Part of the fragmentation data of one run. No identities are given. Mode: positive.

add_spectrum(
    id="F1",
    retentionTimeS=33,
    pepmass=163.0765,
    data=[(77.037, 8), (103.054, 10), (105.033, 66), (119.034, 7), (120.080, 19), (140.039, 10), (140.112, 11), (148.048, 7), (154.033, 10), (163.075, 100)]
)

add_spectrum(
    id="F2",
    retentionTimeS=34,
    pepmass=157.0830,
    data=[(75.000, 5), (84.045, 5), (98.988, 5), (105.003, 4), (112.074, 5), (125.005, 10), (126.044, 6), (134.973, 4), (138.088, 5), (139.000, 4), (140.072, 11), (152.054, 5), (154.998, 4), (157.085, 100)]
)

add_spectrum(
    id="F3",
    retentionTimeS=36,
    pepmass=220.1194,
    data=[(90.054, 22), (95.061, 6), (124.071, 11), (142.087, 6), (146.026, 7), (172.958, 7), (175.123, 6), (184.103, 11), (185.104, 10), (191.059, 7), (201.076, 6), (202.111, 17), (207.059, 7), (220.116, 100)]
)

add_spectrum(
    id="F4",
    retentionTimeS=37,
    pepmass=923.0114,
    data=[(245.936, 7), (247.932, 22), (250.912, 6), (319.934, 8), (321.927, 11), (433.942, 10), (453.950, 12), (543.965, 6), (565.964, 22), (657.969, 8), (677.978, 41), (789.991, 55), (790.990, 7), (923.011, 100)]
)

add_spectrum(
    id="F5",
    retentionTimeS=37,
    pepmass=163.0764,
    data=[(81.052, 8), (105.033, 60), (117.975, 12), (121.029, 5), (140.019, 6), (144.991, 8), (155.058, 10), (163.075, 100)]
)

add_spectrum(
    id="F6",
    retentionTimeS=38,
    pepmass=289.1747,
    data=[(98.093, 9), (105.030, 16), (123.022, 9), (126.090, 22), (144.101, 41), (154.090, 23), (157.082, 19), (173.014, 9), (176.087, 11), (208.133, 9), (256.137, 11), (270.125, 11), (287.142, 14), (289.174, 100)]
)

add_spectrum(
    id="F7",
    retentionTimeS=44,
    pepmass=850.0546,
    data=[(232.920, 7), (256.135, 7), (319.938, 15), (325.101, 8), (359.943, 8), (392.040, 7), (411.938, 13), (431.945, 10), (584.007, 7), (675.975, 9), (807.913, 11), (807.997, 100), (808.999, 41), (850.044, 14)]
)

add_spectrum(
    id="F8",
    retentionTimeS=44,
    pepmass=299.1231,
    data=[(81.068, 21), (87.045, 15), (105.041, 14), (178.087, 34), (194.077, 22), (196.101, 20), (206.079, 15), (222.075, 40), (236.091, 32), (239.103, 59), (246.075, 24), (264.084, 100), (280.122, 19), (299.119, 35)]
)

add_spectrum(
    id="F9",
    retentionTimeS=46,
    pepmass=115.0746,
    data=[(90.946, 9), (97.037, 4), (97.065, 28), (113.039, 11), (115.075, 100)]
)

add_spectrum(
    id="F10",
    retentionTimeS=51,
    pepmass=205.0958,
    data=[(118.064, 28), (130.063, 9), (141.978, 9), (142.066, 5), (143.071, 7), (144.081, 26), (146.059, 25), (147.065, 7), (161.072, 5), (170.061, 16), (187.099, 5), (188.071, 100), (189.074, 9), (195.056, 5)]
)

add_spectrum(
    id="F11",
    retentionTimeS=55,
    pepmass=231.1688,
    data=[(86.095, 6), (87.099, 11), (105.030, 6), (112.048, 6), (125.092, 6), (149.972, 7), (151.065, 6), (159.090, 8), (166.122, 18), (178.998, 8), (184.132, 100), (187.140, 6), (228.064, 7), (231.171, 23)]
)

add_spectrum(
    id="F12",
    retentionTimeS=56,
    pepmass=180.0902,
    data=[(95.044, 7), (119.044, 9), (120.041, 8), (123.044, 7), (125.094, 10), (157.972, 7), (159.025, 8), (163.039, 12), (164.070, 9), (171.087, 35), (172.091, 9), (173.049, 11), (174.049, 7), (180.092, 100)]
)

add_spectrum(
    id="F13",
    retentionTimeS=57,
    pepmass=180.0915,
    data=[(105.070, 7), (117.064, 9), (135.061, 8), (138.117, 7), (144.064, 6), (145.064, 7), (155.076, 7), (158.027, 8), (162.079, 11), (166.049, 8), (171.084, 100), (175.035, 10), (176.986, 5), (180.092, 95)]
)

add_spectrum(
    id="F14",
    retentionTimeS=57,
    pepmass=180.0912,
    data=[(84.962, 4), (105.032, 6), (107.085, 4), (118.041, 4), (134.101, 4), (143.102, 10), (144.061, 4), (148.082, 5), (151.071, 7), (153.088, 5), (170.992, 4), (171.086, 80), (173.049, 7), (180.091, 100)]
)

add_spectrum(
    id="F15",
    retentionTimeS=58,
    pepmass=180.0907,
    data=[(125.097, 6), (128.040, 5), (137.054, 4), (143.060, 4), (143.107, 13), (145.027, 4), (151.046, 4), (161.105, 4), (162.080, 9), (171.085, 100), (173.894, 5), (180.092, 64)]
)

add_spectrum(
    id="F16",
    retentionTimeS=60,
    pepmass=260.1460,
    data=[(125.095, 23), (143.106, 70), (159.111, 17), (171.090, 100), (179.082, 19), (180.091, 79), (183.102, 35), (190.119, 16), (197.140, 21), (203.025, 21), (213.109, 16), (217.079, 22), (238.047, 16), (243.019, 25)]
)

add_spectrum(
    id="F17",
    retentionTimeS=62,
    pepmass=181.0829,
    data=[(105.033, 9), (113.962, 8), (115.024, 6), (127.051, 6), (129.980, 10), (134.096, 6), (139.050, 7), (141.957, 7), (153.071, 11), (159.969, 19), (169.025, 10), (171.088, 15), (177.957, 7), (181.083, 100)]
)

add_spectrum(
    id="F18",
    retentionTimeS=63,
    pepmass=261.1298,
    data=[(120.076, 3), (143.106, 12), (144.112, 4), (168.100, 3), (176.936, 4), (181.031, 3), (199.037, 3), (205.045, 4), (205.113, 3), (208.136, 3), (215.032, 4), (215.062, 3), (219.049, 4), (261.129, 100)]
)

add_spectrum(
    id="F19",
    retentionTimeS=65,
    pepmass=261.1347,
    data=[(83.052, 56), (86.098, 60), (106.888, 46), (132.098, 44), (144.140, 48), (173.069, 100), (183.048, 65), (184.993, 46), (196.020, 44), (199.100, 58), (217.074, 40), (242.060, 65), (244.153, 50), (246.063, 52)]
)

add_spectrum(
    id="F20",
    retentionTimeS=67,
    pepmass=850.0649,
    data=[(163.073, 5), (319.931, 4), (390.431, 4), (441.977, 5), (451.952, 6), (543.965, 5), (655.982, 5), (675.980, 19), (680.813, 5), (695.989, 7), (808.003, 100), (808.995, 19), (810.008, 9), (850.056, 25)]
)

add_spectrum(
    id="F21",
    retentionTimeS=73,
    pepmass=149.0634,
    data=[(105.033, 100), (105.934, 5), (114.016, 6), (130.965, 4), (131.991, 7), (145.009, 6), (147.040, 8)]
)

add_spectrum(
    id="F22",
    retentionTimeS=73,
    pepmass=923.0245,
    data=[(247.934, 17), (319.934, 8), (321.928, 16), (453.949, 13), (543.962, 7), (545.955, 8), (563.964, 7), (565.962, 22), (657.974, 7), (677.976, 51), (678.979, 8), (789.990, 71), (790.993, 10), (923.013, 100)]
)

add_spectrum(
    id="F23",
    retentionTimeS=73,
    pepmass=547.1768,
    data=[(201.028, 5), (231.078, 5), (233.078, 21), (271.904, 5), (337.038, 7), (337.104, 100), (338.109, 25), (527.005, 13)]
)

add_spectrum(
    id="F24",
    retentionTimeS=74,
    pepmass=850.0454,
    data=[(181.102, 4), (298.805, 4), (299.920, 8), (319.935, 6), (496.863, 5), (530.980, 4), (543.959, 13), (563.967, 5), (613.358, 4), (655.986, 4), (675.976, 8), (807.998, 100), (809.007, 29), (850.046, 21)]
)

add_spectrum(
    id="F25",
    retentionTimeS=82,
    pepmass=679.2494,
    data=[(337.104, 47), (338.107, 17), (359.128, 4), (365.135, 100), (366.140, 25), (443.439, 4), (462.022, 4)]
)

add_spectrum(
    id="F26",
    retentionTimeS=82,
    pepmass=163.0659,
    data=[(95.088, 20), (105.033, 100), (107.052, 30), (117.055, 13), (118.035, 15), (130.034, 30), (145.106, 25)]
)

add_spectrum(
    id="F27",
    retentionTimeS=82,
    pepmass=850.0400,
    data=[(175.987, 5), (245.936, 8), (247.937, 4), (319.933, 5), (523.955, 7), (543.963, 5), (583.993, 5), (636.009, 5), (675.975, 11), (701.996, 4), (808.003, 100), (809.014, 10), (809.994, 5), (850.049, 26)]
)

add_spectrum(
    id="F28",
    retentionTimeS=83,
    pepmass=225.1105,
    data=[(105.019, 7), (105.038, 10), (109.102, 10), (122.094, 7), (127.050, 6), (136.938, 8), (157.083, 6), (161.976, 8), (177.108, 10), (181.097, 7), (209.068, 12), (210.071, 8), (213.982, 7), (225.109, 100)]
)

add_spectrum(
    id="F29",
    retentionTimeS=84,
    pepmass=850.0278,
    data=[(233.839, 6), (248.915, 10), (263.009, 6), (338.933, 5), (431.949, 6), (439.986, 5), (442.037, 6), (543.955, 8), (563.972, 11), (635.979, 6), (675.994, 8), (807.911, 5), (807.996, 100), (809.002, 21)]
)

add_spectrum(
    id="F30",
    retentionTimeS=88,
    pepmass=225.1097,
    data=[(141.959, 8), (150.985, 9), (156.022, 7), (161.901, 8), (161.970, 9), (166.121, 20), (168.996, 8), (176.012, 9), (182.070, 7), (184.970, 8), (190.139, 9), (206.080, 8), (207.099, 11), (225.111, 100)]
)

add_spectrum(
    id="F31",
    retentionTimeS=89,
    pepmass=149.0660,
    data=[(77.037, 9), (79.077, 37), (93.037, 22), (105.033, 100), (123.014, 10), (123.081, 10), (130.095, 12), (132.009, 7)]
)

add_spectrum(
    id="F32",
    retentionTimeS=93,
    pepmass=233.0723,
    data=[(105.032, 100), (110.096, 14), (163.075, 28), (174.991, 11), (176.005, 20), (179.009, 15), (205.029, 16), (206.958, 13), (207.057, 14), (209.066, 19), (212.931, 12), (215.034, 21), (216.159, 18), (218.076, 16)]
)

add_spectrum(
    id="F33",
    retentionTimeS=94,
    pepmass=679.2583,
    data=[(291.084, 5), (337.105, 75), (338.112, 12), (365.064, 7), (365.136, 100), (366.143, 25), (367.141, 5)]
)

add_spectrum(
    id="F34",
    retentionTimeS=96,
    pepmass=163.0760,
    data=[(105.033, 49), (112.029, 6), (117.978, 4), (119.005, 5), (126.044, 7), (130.120, 7), (131.052, 6), (140.988, 9), (144.137, 37), (144.962, 5), (145.141, 6), (154.962, 5), (159.971, 4), (163.077, 100)]
)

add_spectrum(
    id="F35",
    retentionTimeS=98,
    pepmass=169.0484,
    data=[(93.034, 6), (95.084, 4), (109.032, 5), (111.041, 4), (118.999, 4), (123.082, 5), (124.071, 4), (126.030, 10), (141.055, 32), (144.975, 5), (146.061, 5), (153.989, 5), (167.074, 4), (169.049, 100)]
)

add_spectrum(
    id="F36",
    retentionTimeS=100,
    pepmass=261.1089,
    data=[(151.002, 8), (158.996, 8), (174.090, 8), (175.039, 11), (188.067, 8), (197.012, 10), (216.072, 9), (230.094, 10), (242.081, 11), (242.137, 9), (249.063, 16), (252.088, 10), (256.936, 9), (261.111, 100)]
)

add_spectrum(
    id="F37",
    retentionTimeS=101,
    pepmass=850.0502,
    data=[(225.006, 6), (245.932, 6), (245.962, 6), (315.936, 6), (368.977, 6), (376.971, 6), (455.013, 6), (543.949, 6), (563.965, 9), (668.080, 7), (675.970, 13), (807.999, 100), (809.007, 12), (850.044, 34)]
)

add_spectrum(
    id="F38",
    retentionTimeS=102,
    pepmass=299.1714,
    data=[(84.946, 9), (87.047, 9), (124.071, 8), (127.123, 7), (128.067, 7), (139.035, 7), (164.101, 8), (198.077, 10), (217.094, 7), (221.119, 8), (239.133, 8), (258.920, 12), (281.149, 10), (299.168, 100)]
)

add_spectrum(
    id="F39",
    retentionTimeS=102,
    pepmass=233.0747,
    data=[(105.033, 11), (142.996, 4), (158.053, 3), (179.005, 8), (181.050, 9), (186.926, 3), (202.022, 4), (203.051, 3), (209.070, 8), (215.012, 9), (216.154, 4), (218.063, 8), (222.099, 6), (233.078, 100)]
)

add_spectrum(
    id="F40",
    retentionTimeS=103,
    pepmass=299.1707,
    data=[(110.098, 8), (154.096, 8), (162.063, 7), (187.001, 6), (199.068, 7), (213.136, 6), (215.017, 10), (224.027, 7), (254.261, 6), (256.022, 8), (266.141, 6), (276.257, 7), (297.174, 9), (299.171, 100)]
)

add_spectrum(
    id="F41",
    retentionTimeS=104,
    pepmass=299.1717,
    data=[(99.080, 4), (136.075, 8), (137.073, 4), (157.120, 4), (185.059, 4), (193.113, 4), (243.067, 3), (272.014, 5), (272.111, 4), (281.157, 3), (281.211, 4), (293.152, 5), (297.161, 4), (299.169, 100)]
)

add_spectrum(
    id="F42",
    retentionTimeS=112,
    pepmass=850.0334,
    data=[(153.052, 5), (299.933, 6), (359.941, 8), (563.965, 7), (655.566, 6), (655.972, 7), (665.352, 6), (670.425, 5), (675.965, 5), (727.214, 5), (807.896, 5), (807.998, 100), (809.005, 27), (850.039, 34)]
)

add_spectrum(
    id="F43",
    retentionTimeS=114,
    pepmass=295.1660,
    data=[(97.058, 10), (98.060, 6), (120.064, 7), (133.085, 9), (136.074, 9), (141.052, 6), (194.034, 7), (195.115, 7), (197.015, 7), (202.114, 9), (207.124, 8), (293.148, 9), (293.234, 7), (295.162, 100)]
)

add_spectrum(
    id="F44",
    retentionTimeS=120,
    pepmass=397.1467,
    data=[(105.035, 5), (164.158, 4), (197.015, 4), (230.117, 8), (243.069, 5), (288.089, 5), (313.081, 5), (323.127, 4), (337.094, 8), (366.707, 4), (378.191, 5), (395.143, 7), (395.252, 4), (397.148, 100)]
)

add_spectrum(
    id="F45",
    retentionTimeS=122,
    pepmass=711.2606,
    data=[(220.075, 6), (235.096, 15), (248.098, 7), (265.176, 6), (310.046, 7), (312.972, 7), (337.100, 14), (366.146, 13), (397.014, 6), (397.147, 100), (398.149, 12), (417.078, 8), (501.155, 8), (564.594, 7)]
)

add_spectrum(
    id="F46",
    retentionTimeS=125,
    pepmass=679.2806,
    data=[(231.080, 4), (337.104, 52), (338.107, 7), (365.082, 5), (365.136, 100), (366.143, 21), (367.149, 4)]
)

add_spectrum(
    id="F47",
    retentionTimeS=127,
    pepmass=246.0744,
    data=[(93.018, 6), (99.044, 6), (143.025, 7), (167.073, 13), (168.083, 8), (180.041, 7), (185.065, 7), (186.151, 6), (190.014, 8), (207.103, 6), (211.129, 6), (217.001, 7), (239.134, 9), (246.076, 100)]
)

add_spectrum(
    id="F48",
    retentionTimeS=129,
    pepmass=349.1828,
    data=[(128.039, 6), (128.073, 5), (147.083, 6), (154.058, 5), (213.090, 5), (223.131, 8), (244.090, 4), (246.283, 6), (271.214, 6), (281.995, 5), (331.130, 5), (347.140, 8), (347.176, 7), (349.184, 100)]
)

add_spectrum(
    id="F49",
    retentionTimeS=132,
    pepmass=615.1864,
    data=[(301.074, 17), (337.105, 100), (338.110, 20), (339.110, 4)]
)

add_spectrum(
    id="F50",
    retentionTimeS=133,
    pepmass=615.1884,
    data=[(301.072, 13), (337.104, 100), (338.107, 15)]
)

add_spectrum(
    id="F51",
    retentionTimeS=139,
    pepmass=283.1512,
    data=[(134.096, 5), (149.060, 6), (187.087, 4), (189.000, 4), (218.946, 6), (249.165, 5), (250.104, 4), (263.176, 5), (265.106, 5), (265.134, 13), (279.076, 4), (281.136, 14), (281.203, 5), (283.154, 100)]
)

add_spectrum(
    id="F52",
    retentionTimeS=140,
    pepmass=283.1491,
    data=[(105.038, 55), (111.898, 71), (165.170, 69), (200.110, 52), (224.055, 57), (242.116, 65), (261.065, 54), (265.139, 94), (266.141, 94), (267.174, 60), (271.083, 54), (277.156, 54), (281.141, 100), (281.175, 57)]
)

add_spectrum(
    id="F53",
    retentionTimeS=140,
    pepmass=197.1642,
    data=[(81.068, 7), (113.061, 5), (118.067, 8), (123.110, 6), (125.094, 7), (133.104, 7), (151.037, 5), (153.132, 6), (154.942, 5), (166.067, 5), (174.967, 4), (178.164, 9), (180.044, 5), (197.165, 100)]
)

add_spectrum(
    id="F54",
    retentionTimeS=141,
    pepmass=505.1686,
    data=[(190.056, 12), (208.098, 13), (255.059, 15), (332.101, 13), (337.071, 13), (339.033, 14), (359.814, 12), (404.087, 12), (415.198, 12), (415.684, 13), (419.130, 12), (428.179, 13), (503.158, 14), (505.167, 100)]
)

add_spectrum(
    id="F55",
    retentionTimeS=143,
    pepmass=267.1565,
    data=[(151.075, 4), (182.006, 5), (206.078, 4), (207.148, 5), (209.108, 10), (224.132, 4), (249.113, 6), (249.152, 4), (250.087, 4), (252.870, 5), (253.042, 4), (254.785, 4), (263.160, 5), (267.158, 100)]
)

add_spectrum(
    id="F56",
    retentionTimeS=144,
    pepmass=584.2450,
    data=[(188.095, 6), (260.118, 8), (267.154, 78), (268.156, 7), (270.134, 74), (271.138, 9), (337.106, 100), (337.168, 6), (338.106, 26), (339.133, 10), (339.173, 8), (497.283, 6), (502.245, 9), (535.132, 7)]
)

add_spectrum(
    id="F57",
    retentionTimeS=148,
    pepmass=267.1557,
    data=[(145.120, 4), (159.082, 7), (165.135, 4), (179.116, 4), (215.017, 5), (221.090, 4), (225.085, 4), (248.168, 6), (249.125, 7), (251.148, 4), (260.090, 4), (260.243, 5), (265.133, 6), (267.158, 100)]
)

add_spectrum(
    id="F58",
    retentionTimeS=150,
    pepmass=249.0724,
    data=[(95.089, 6), (97.075, 9), (108.080, 7), (117.085, 7), (121.074, 13), (142.087, 10), (145.102, 7), (159.054, 13), (160.079, 7), (171.047, 10), (180.090, 8), (194.085, 7), (231.129, 10), (249.075, 100)]
)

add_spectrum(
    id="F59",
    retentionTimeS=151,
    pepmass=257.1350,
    data=[(95.091, 10), (106.060, 9), (121.106, 10), (122.080, 9), (155.089, 10), (164.078, 12), (169.086, 13), (202.063, 10), (219.153, 13), (229.111, 13), (232.001, 12), (236.024, 10), (239.134, 12), (257.137, 100)]
)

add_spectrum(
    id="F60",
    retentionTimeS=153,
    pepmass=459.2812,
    data=[(89.059, 100), (131.069, 15), (133.084, 75), (177.112, 93), (178.114, 15), (201.103, 13), (221.138, 15), (233.075, 18), (309.190, 13), (327.204, 24), (350.674, 15), (371.222, 20), (395.134, 15), (459.283, 92)]
)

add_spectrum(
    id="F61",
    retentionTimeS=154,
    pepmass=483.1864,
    data=[(121.066, 9), (123.045, 9), (145.062, 13), (185.087, 8), (187.077, 13), (219.105, 21), (231.100, 8), (246.989, 9), (267.120, 8), (304.133, 10), (321.131, 8), (450.247, 8), (450.797, 9), (481.258, 100)]
)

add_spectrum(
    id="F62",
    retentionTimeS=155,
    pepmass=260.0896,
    data=[(124.109, 9), (130.114, 8), (139.051, 11), (153.074, 9), (160.109, 9), (173.085, 8), (179.076, 9), (183.052, 8), (225.126, 11), (237.075, 9), (238.013, 12), (238.083, 9), (243.150, 9), (260.086, 100)]
)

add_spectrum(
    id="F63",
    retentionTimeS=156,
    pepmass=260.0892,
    data=[(82.073, 11), (91.055, 10), (110.062, 10), (146.062, 9), (157.058, 10), (165.093, 8), (170.866, 9), (178.949, 8), (183.088, 13), (209.160, 9), (224.201, 9), (225.149, 11), (256.044, 9), (260.087, 100)]
)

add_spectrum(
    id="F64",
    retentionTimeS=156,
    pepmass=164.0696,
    data=[(105.032, 29), (107.086, 3), (121.028, 5), (128.049, 3), (136.078, 27), (139.979, 4), (140.068, 6), (162.031, 3), (164.072, 100)]
)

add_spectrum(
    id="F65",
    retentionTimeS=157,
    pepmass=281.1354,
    data=[(139.036, 8), (165.089, 10), (189.069, 9), (190.069, 7), (192.107, 6), (196.076, 6), (207.053, 6), (219.060, 7), (225.114, 6), (249.168, 8), (251.136, 9), (262.077, 6), (270.075, 7), (281.134, 100)]
)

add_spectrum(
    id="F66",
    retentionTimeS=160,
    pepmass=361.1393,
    data=[(163.074, 100), (184.108, 18), (212.106, 14), (256.096, 27), (258.112, 26), (272.094, 17), (283.110, 14), (284.092, 50), (298.106, 21), (301.115, 24), (302.118, 17), (308.093, 19), (326.105, 49), (361.140, 22)]
)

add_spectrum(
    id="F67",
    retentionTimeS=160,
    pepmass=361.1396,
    data=[(105.033, 24), (163.077, 100), (180.081, 11), (194.096, 15), (212.107, 12), (256.095, 40), (258.108, 17), (284.090, 66), (285.096, 23), (299.116, 14), (301.123, 66), (308.092, 25), (326.099, 35), (345.136, 23)]
)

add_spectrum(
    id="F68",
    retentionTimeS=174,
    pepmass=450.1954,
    data=[(99.043, 16), (122.027, 17), (221.049, 15), (235.076, 16), (242.121, 15), (245.067, 16), (283.169, 58), (284.171, 19), (285.117, 18), (301.175, 25), (315.139, 32), (317.156, 98), (363.162, 24), (450.191, 100)]
)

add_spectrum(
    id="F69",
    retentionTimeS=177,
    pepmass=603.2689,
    data=[(209.051, 5), (227.059, 14), (245.069, 28), (263.081, 43), (415.164, 100), (416.166, 18), (433.175, 6)]
)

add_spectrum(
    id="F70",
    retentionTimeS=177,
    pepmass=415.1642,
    data=[(130.063, 5), (149.059, 7), (189.043, 14), (209.050, 14), (213.132, 4), (227.060, 32), (245.070, 62), (246.076, 13), (263.081, 91), (264.085, 9), (281.094, 6), (288.128, 5), (389.811, 5), (415.165, 100)]
)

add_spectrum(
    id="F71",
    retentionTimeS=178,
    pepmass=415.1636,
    data=[(153.023, 9), (163.040, 8), (217.086, 10), (227.056, 25), (229.061, 9), (245.070, 54), (255.114, 10), (257.169, 8), (263.080, 59), (288.127, 17), (371.176, 10), (372.112, 12), (413.209, 10), (415.165, 100)]
)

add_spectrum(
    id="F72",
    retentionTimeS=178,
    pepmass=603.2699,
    data=[(209.043, 7), (245.067, 34), (263.079, 32), (287.138, 9), (291.127, 7), (337.110, 23), (338.105, 13), (365.132, 9), (413.141, 8), (415.165, 100), (416.173, 11), (433.182, 8), (509.163, 8), (569.203, 7)]
)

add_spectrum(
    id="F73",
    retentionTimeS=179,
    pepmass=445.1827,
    data=[(195.107, 13), (222.000, 14), (233.058, 15), (233.079, 22), (243.146, 18), (261.111, 14), (281.103, 15), (317.151, 29), (360.124, 14), (425.268, 18), (443.190, 14), (443.235, 14), (443.281, 18), (445.179, 100)]
)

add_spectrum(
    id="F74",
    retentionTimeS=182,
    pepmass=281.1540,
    data=[(107.049, 100), (133.064, 56), (134.066, 12), (134.095, 13), (145.066, 12), (147.080, 41), (161.095, 23), (168.133, 14), (177.005, 22), (187.072, 14), (187.110, 44), (207.029, 12), (268.098, 86), (281.150, 80)]
)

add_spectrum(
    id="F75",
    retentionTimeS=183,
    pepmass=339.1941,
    data=[(136.078, 5), (164.070, 11), (182.082, 19), (337.104, 100)]
)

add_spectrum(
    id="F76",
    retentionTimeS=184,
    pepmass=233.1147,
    data=[(83.049, 12), (124.991, 12), (137.128, 10), (162.064, 10), (163.068, 9), (190.969, 13), (200.059, 11), (209.070, 19), (210.931, 10), (215.032, 11), (221.081, 11), (224.993, 11), (226.987, 11), (233.111, 100)]
)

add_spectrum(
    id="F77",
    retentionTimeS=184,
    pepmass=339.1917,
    data=[(136.077, 6), (164.068, 11), (182.081, 15), (337.106, 100)]
)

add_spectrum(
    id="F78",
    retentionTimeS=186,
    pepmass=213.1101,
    data=[(80.036, 4), (83.090, 5), (105.035, 28), (106.039, 27), (149.059, 39), (149.094, 4), (150.062, 100), (151.064, 17), (170.100, 5), (180.076, 5), (196.103, 4), (202.023, 5), (213.108, 44)]
)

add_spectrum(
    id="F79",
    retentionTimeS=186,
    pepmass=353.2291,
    data=[(105.033, 10), (142.125, 10), (230.084, 10), (242.077, 8), (246.089, 7), (267.092, 9), (269.072, 8), (282.079, 7), (295.044, 10), (309.181, 7), (313.056, 8), (346.166, 10), (351.178, 37), (353.228, 100)]
)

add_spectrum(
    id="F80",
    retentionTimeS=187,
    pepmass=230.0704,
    data=[(105.033, 54), (106.037, 5), (145.018, 3), (149.060, 17), (150.062, 13), (160.991, 5), (163.026, 4), (179.001, 13), (181.037, 5), (197.012, 21), (207.054, 8), (215.023, 32), (225.064, 6), (230.070, 100)]
)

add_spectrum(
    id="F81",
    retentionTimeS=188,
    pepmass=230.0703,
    data=[(105.033, 53), (106.037, 4), (149.060, 19), (150.063, 14), (160.992, 6), (163.029, 6), (179.001, 12), (181.039, 4), (197.012, 21), (212.098, 4), (215.022, 30), (216.027, 4), (225.065, 5), (230.070, 100)]
)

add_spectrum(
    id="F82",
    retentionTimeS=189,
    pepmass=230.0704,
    data=[(77.038, 7), (105.034, 53), (106.035, 4), (149.058, 12), (150.062, 13), (160.992, 4), (163.029, 7), (179.002, 10), (181.039, 4), (197.012, 17), (207.054, 7), (215.023, 35), (225.061, 4), (230.070, 100)]
)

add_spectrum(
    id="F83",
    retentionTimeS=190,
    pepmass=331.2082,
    data=[(149.060, 100), (226.105, 4), (230.068, 7), (301.119, 4), (329.198, 11), (331.210, 95)]
)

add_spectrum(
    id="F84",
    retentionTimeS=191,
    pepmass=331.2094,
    data=[(105.036, 7), (149.059, 76), (150.062, 15), (215.024, 3), (230.074, 4), (255.111, 5), (272.137, 5), (297.208, 3), (301.120, 10), (329.161, 4), (329.199, 8), (331.210, 100)]
)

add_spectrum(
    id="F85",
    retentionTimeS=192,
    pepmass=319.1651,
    data=[(125.092, 13), (126.092, 17), (148.076, 100), (150.090, 18), (151.067, 19), (166.087, 65), (167.086, 15), (194.083, 65), (229.137, 16), (258.113, 13), (273.160, 24), (291.172, 13), (301.157, 56), (304.119, 28)]
)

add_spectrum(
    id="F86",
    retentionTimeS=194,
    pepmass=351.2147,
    data=[(105.035, 14), (166.085, 13), (171.078, 8), (174.117, 12), (236.088, 10), (291.171, 8), (301.148, 9), (305.129, 10), (319.167, 8), (333.186, 9), (335.233, 12), (349.172, 12), (349.205, 9), (351.215, 100)]
)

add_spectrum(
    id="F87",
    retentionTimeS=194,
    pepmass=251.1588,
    data=[(109.064, 9), (123.080, 5), (131.089, 9), (137.098, 6), (153.000, 7), (163.022, 6), (173.084, 5), (185.024, 7), (215.030, 10), (216.111, 6), (221.074, 5), (224.164, 6), (227.121, 8), (251.161, 100)]
)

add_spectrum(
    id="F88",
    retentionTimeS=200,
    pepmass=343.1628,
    data=[(104.874, 4), (105.033, 24), (137.058, 4), (147.110, 5), (160.132, 5), (163.075, 76), (164.078, 14), (187.156, 5), (295.199, 5), (297.156, 4), (307.189, 4), (326.074, 4), (341.261, 5), (343.165, 100)]
)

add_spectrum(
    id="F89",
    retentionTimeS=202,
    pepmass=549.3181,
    data=[(89.059, 17), (133.086, 22), (166.091, 7), (177.110, 7), (188.102, 4), (210.119, 4), (221.134, 4), (232.128, 4), (233.079, 10), (337.105, 100), (338.110, 14), (549.322, 5)]
)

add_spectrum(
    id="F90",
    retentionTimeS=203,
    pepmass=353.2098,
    data=[(126.093, 7), (136.075, 19), (137.073, 6), (154.165, 5), (164.070, 38), (165.074, 13), (166.087, 8), (181.027, 5), (182.080, 100), (183.086, 13), (259.080, 6), (307.138, 7), (313.679, 6), (351.211, 43)]
)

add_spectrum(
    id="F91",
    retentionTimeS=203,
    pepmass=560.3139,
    data=[(89.059, 13), (133.085, 12), (177.113, 19), (188.085, 12), (224.126, 12), (247.142, 13), (276.157, 21), (296.166, 15), (337.109, 51), (338.111, 12), (351.176, 29), (549.327, 15), (549.823, 15), (560.312, 100)]
)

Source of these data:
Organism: Homo sapiens
Instrument: maXis
Material: feces
Dataset: Danone fermentation study
Keywords: fecal, fermentation, fermented foods
MassIVE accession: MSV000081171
